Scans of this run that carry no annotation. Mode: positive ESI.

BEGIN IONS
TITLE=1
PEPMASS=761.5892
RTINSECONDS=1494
691.469 3
691.966 3
761.589 100
END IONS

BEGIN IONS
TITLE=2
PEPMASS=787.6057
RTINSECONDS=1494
787.605 100
END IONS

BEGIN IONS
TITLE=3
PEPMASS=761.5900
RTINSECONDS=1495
691.471 5
691.970 8
692.471 3
761.589 100
END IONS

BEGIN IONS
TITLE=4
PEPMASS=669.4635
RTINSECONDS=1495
307.263 1
309.279 1
666.958 1
669.454 100
END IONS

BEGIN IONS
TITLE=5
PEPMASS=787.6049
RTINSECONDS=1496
787.606 100
END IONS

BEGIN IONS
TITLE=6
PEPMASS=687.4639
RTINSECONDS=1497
95.086 4
255.231 3
307.264 14
308.267 3
309.280 22
310.283 5
685.488 3
687.465 100
END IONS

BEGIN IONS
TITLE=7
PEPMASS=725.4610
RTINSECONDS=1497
691.469 100
691.969 77
692.471 34
692.974 8
723.492 6
END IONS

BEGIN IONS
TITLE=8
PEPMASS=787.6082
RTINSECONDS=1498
787.606 100
788.054 1
END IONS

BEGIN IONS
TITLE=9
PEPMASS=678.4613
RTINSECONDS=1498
70.065 2
676.462 8
678.460 100
END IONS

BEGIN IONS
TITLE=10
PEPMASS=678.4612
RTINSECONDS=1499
70.066 2
115.086 1
676.465 4
678.460 100
END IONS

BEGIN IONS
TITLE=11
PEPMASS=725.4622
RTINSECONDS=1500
691.469 100
691.970 76
692.473 31
692.972 14
693.475 4
END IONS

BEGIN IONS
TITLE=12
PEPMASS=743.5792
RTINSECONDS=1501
137.068 4
689.582 2
691.466 9
691.970 6
692.471 3
741.612 14
743.579 100
END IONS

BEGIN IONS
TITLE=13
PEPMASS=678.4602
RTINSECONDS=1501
70.065 3
115.087 3
676.462 4
678.460 100
END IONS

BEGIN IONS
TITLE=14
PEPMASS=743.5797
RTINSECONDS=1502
137.068 2
691.467 3
691.969 2
692.471 1
713.483 1
713.986 1
741.611 6
743.579 100
END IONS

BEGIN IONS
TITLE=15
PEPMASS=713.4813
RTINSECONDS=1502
137.069 1
307.264 2
309.277 1
678.461 1
678.963 1
713.481 100
END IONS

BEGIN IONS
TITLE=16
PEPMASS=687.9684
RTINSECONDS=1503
307.264 12
308.266 4
309.280 25
687.968 100
END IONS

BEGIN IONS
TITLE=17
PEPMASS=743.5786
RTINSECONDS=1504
137.069 1
691.467 1
691.969 1
713.478 2
713.984 1
741.610 3
743.579 100
END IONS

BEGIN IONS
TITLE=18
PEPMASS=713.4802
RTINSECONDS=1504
137.068 1
307.262 2
309.279 2
713.481 100
END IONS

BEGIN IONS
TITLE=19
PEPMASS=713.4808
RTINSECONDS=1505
137.068 1
307.264 2
309.279 2
310.283 1
713.481 100
END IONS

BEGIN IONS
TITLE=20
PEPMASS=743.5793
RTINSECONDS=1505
137.069 1
713.481 4
713.982 1
741.612 3
743.580 100
END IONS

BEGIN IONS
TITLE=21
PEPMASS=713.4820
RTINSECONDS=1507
307.263 2
308.267 1
309.279 3
310.282 1
710.985 1
713.481 100
END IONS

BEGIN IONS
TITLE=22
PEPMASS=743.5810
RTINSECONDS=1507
137.069 1
709.480 1
709.980 1
713.481 8
713.982 2
741.611 3
743.580 100
END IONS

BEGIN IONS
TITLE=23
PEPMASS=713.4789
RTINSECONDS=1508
307.264 2
308.266 1
309.279 3
310.282 1
710.982 1
713.480 100
END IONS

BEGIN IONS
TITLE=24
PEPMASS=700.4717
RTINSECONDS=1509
283.262 3
698.473 2
700.473 100
END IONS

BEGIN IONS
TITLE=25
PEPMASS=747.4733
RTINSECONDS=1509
713.481 100
713.982 77
714.482 31
714.984 9
715.488 4
744.583 5
745.586 15
END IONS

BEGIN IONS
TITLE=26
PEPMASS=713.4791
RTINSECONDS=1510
307.263 2
309.279 3
310.283 1
710.983 1
713.480 100
END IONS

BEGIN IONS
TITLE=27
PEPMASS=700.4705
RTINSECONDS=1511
283.264 3
700.471 100
END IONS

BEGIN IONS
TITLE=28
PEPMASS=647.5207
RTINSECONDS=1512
647.441 9
647.521 100
647.940 6
END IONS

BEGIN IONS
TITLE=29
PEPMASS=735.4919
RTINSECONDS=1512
309.280 3
441.306 2
700.474 3
700.975 3
735.493 100
END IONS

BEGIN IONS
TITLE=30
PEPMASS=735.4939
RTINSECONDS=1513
307.263 2
309.279 2
310.282 1
441.306 2
700.973 1
735.494 100
END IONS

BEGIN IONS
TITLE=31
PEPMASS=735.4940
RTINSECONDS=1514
307.263 2
308.268 1
309.279 3
441.306 1
735.494 100
END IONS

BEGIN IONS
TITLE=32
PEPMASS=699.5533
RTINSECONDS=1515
226.951 2
696.975 2
699.553 100
END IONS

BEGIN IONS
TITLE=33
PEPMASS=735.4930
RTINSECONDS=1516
95.086 1
307.263 3
308.266 1
309.279 3
310.282 1
441.307 1
735.494 100
END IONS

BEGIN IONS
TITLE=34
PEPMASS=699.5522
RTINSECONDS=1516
699.452 3
699.551 100
END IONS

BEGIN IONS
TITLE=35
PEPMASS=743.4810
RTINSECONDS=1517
137.068 5
309.277 3
713.477 4
741.609 28
743.481 100
END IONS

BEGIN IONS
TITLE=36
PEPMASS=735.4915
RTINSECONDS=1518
307.263 2
308.265 1
309.278 3
310.283 1
735.493 100
END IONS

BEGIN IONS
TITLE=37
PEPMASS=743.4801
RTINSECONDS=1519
137.068 6
741.610 32
743.480 100
END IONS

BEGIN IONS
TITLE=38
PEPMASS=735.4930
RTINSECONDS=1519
307.263 3
309.278 3
310.283 1
732.995 1
735.492 100
END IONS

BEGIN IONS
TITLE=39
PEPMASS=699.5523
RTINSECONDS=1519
696.968 1
699.552 100
END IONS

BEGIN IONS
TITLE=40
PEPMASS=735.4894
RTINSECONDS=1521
307.262 1
308.266 1
309.279 2
310.282 1
441.308 1
732.995 1
735.493 100
END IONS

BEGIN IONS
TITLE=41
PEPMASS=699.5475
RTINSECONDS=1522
81.070 4
699.551 100
END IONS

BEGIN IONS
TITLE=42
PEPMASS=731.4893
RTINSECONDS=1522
255.232 3
307.263 7
309.278 14
310.282 3
729.508 3
729.609 4
731.490 100
END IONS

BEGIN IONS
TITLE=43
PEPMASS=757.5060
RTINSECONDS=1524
722.489 3
757.508 100
END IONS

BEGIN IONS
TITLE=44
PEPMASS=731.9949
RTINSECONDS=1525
307.263 9
309.279 8
729.515 7
730.014 8
731.993 100
END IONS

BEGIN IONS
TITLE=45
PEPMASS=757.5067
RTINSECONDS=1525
307.263 2
309.279 2
757.507 100
END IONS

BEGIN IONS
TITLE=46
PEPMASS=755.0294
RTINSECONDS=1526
81.069 25
307.264 82
308.266 24
309.279 100
753.506 27
755.032 22
END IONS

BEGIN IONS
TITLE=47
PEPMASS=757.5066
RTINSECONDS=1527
307.264 2
309.279 3
757.506 100
END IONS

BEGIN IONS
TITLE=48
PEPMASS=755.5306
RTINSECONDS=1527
81.070 21
307.263 62
309.279 100
310.284 28
753.502 27
754.006 30
END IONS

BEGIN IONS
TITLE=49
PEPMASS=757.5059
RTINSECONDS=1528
307.264 3
309.279 3
310.282 1
755.027 1
755.533 1
757.507 100
END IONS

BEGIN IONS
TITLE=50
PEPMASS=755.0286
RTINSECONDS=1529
307.262 65
309.278 100
753.504 50
755.028 40
END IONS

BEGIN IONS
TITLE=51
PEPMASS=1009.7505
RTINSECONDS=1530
1009.752 100
END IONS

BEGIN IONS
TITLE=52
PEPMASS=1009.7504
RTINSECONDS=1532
727.497 2
1009.750 100
END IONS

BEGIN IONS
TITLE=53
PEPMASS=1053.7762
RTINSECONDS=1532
1053.776 100
END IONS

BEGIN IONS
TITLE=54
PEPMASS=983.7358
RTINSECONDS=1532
983.735 100
END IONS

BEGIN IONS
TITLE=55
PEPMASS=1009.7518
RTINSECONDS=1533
1009.752 100
END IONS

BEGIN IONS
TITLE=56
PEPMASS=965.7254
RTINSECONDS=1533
965.724 100
END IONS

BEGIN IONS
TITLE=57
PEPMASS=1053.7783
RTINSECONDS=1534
1053.777 100
END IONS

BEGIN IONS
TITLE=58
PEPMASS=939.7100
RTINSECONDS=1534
737.578 5
939.710 100
END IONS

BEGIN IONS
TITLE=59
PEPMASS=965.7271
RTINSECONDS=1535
965.726 100
END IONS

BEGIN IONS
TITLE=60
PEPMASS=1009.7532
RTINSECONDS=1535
727.498 2
1009.751 100
END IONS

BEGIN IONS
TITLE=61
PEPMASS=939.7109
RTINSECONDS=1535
939.710 100
END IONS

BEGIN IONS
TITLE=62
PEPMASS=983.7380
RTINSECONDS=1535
981.701 5
983.737 100
END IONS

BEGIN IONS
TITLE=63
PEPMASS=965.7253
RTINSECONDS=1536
683.469 1
965.726 100
END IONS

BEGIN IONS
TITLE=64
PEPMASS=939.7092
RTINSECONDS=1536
939.710 100
END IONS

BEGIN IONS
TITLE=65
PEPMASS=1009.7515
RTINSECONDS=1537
1009.751 100
END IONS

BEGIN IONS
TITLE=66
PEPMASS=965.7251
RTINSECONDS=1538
683.470 1
755.490 1
965.726 100
END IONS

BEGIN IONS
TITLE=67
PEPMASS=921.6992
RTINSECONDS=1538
921.698 100
END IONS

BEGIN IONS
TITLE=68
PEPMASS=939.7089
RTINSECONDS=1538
937.673 2
939.710 100
END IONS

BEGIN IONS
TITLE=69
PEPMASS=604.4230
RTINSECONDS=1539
604.423 100
END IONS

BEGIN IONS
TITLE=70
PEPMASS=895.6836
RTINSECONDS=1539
895.683 100
END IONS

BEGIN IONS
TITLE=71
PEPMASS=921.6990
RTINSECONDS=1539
921.699 100
END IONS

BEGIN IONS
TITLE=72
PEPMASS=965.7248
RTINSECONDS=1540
683.470 1
965.725 100
END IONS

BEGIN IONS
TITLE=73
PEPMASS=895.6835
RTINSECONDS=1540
895.683 100
END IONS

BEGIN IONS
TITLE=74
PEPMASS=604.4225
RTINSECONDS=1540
604.423 100
END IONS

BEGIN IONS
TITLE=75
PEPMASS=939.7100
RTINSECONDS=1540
937.672 6
939.710 100
END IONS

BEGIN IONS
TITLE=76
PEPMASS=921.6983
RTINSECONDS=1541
639.444 1
921.700 100
END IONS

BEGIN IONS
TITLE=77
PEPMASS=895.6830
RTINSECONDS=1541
895.684 100
END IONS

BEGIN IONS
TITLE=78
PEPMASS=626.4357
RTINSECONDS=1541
233.076 2
626.436 100
END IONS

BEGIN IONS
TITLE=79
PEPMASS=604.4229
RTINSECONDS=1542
604.423 100
END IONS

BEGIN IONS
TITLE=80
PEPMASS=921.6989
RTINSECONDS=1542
711.463 1
921.699 100
END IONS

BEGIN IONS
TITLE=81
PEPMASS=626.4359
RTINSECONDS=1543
233.075 1
626.436 100
END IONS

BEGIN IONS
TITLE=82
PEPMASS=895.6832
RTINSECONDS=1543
895.683 100
END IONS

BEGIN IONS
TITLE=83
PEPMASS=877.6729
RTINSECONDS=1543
877.673 100
END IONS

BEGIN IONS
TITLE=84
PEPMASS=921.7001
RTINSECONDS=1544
639.445 1
921.699 100
END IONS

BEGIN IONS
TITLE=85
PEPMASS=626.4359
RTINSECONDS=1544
233.075 1
309.279 1
626.436 100
END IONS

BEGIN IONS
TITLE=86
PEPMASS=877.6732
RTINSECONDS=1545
877.673 100
END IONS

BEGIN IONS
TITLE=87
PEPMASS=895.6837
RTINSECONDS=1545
893.647 2
895.683 100
END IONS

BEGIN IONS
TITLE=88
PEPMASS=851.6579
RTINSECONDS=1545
265.962 2
851.658 100
END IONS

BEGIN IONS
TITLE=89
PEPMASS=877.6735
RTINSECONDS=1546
877.673 100
END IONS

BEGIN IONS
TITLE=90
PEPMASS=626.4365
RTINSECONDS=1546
626.437 100
END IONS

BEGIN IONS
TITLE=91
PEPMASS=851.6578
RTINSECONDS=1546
265.963 1
626.939 1
851.659 100
END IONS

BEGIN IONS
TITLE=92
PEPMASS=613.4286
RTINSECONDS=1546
613.429 100
END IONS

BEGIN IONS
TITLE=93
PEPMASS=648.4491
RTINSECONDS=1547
309.280 1
613.428 4
613.934 3
614.431 1
648.450 100
END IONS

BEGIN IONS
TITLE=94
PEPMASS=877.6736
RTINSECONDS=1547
877.675 100
END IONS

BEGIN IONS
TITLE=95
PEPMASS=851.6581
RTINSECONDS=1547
265.963 1
626.435 1
648.450 1
851.658 100
END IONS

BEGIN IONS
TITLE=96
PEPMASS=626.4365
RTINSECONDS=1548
309.280 1
626.437 100
END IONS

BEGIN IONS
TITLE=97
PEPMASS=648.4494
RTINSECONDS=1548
309.281 1
310.283 1
613.430 1
613.933 1
614.434 1
648.450 100
END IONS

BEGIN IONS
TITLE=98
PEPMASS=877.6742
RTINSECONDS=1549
877.675 100
END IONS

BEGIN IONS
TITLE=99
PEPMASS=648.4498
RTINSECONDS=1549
309.280 1
613.430 1
648.450 100
END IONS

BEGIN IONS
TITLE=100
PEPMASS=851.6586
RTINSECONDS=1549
90.977 1
226.952 2
648.450 2
648.952 1
851.658 100
END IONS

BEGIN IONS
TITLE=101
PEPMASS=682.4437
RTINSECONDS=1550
613.429 6
613.930 5
648.450 100
648.952 76
649.453 27
649.955 9
END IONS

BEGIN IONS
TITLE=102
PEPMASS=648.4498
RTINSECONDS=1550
309.279 1
648.450 100
END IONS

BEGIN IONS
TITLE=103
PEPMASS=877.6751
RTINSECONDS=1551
877.675 100
END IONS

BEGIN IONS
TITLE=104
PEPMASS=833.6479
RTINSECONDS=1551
648.450 2
763.592 1
764.596 1
833.648 100
END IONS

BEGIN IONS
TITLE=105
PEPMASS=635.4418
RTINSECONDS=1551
226.952 1
283.263 1
633.448 1
635.442 100
END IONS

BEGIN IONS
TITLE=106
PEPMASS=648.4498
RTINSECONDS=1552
309.280 2
310.282 1
648.449 100
END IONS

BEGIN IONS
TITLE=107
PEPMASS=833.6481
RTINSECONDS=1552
648.450 1
833.648 100
END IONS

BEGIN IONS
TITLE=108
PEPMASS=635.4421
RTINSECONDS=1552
226.952 1
309.280 1
633.445 2
635.443 100
END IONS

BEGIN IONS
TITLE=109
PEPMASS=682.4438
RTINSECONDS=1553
648.450 100
648.952 80
649.453 30
649.956 7
END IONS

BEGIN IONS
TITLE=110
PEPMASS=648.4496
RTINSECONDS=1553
309.279 2
310.284 1
648.450 100
END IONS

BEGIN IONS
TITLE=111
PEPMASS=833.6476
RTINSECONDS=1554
648.445 1
833.648 100
END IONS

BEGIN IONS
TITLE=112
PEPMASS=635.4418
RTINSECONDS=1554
226.952 1
309.279 1
633.447 3
635.442 100
END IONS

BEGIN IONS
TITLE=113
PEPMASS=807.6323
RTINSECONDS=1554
635.441 1
635.943 1
648.953 1
649.453 1
737.580 1
807.632 100
END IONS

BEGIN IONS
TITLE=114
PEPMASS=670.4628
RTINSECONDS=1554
309.279 3
635.442 8
635.944 6
636.447 2
670.463 100
END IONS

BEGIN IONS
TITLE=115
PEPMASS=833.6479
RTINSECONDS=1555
833.648 100
END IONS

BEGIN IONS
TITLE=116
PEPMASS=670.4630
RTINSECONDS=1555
309.281 2
310.285 1
635.443 3
635.945 3
636.447 1
670.464 100
END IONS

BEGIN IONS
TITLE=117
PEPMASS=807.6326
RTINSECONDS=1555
635.445 1
635.945 1
649.452 1
670.463 4
670.965 2
671.469 1
738.581 1
807.633 100
END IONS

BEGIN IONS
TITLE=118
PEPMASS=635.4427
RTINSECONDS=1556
226.952 1
633.447 3
635.442 100
END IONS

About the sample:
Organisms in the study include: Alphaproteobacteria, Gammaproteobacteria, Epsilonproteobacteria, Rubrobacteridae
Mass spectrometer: maXis
Preparation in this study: Cultures (100 mL, mostly ASW/HD 1:10) grown 3-5 days; biomass extracted with acetone, reconstituted in acetonitrile; UPLC C18 column, positive ESI, Bruker maXis HD QToF, data-dependent MS/MS.
Extract: acetone extract of biomass
Material: bacterial cells
Method: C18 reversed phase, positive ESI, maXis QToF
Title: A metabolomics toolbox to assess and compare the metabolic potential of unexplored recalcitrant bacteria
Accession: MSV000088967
